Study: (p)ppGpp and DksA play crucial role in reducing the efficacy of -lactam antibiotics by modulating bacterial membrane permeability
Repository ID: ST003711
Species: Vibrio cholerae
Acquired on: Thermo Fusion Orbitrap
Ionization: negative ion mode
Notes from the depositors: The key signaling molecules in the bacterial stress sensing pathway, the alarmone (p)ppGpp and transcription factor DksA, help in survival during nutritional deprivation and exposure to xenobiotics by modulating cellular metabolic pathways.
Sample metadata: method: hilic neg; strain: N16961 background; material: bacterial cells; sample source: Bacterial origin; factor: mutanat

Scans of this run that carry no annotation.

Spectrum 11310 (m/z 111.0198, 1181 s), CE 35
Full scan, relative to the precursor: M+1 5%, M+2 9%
56.812   65
57.677   71
62.737   71
63.734   68
71.294   63
111.019   100

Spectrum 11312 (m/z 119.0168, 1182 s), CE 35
59.014   100

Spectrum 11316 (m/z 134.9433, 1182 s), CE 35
59.013   100
63.025   62
63.944   51
99.925   81
111.112   49

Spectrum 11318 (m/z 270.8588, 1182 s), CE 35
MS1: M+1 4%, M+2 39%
59.013   100
93.935   43
117.961   41
148.065   45
155.887   44

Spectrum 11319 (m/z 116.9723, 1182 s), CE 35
59.013   100
60.016   49
73.029   64
74.037   45
99.925   99

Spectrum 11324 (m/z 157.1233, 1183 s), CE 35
59.014   100

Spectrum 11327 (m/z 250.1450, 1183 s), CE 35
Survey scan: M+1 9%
66.053   13
129.901   11
173.127   13
218.118   16
250.144   100

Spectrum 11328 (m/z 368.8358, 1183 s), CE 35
59.013   82
132.946   100
152.855   46
178.052   46

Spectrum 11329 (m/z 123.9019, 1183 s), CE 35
50.911   43
61.988   100
83.895   42
102.062   47

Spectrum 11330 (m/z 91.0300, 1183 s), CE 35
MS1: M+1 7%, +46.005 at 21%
52.969   89
60.120   90
60.343   88
60.829   83
64.038   94
69.184   100
75.856   89

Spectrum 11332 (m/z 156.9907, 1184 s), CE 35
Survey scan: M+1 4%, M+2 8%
59.014   100

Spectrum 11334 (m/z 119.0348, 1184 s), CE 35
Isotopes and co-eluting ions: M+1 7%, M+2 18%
59.014   100
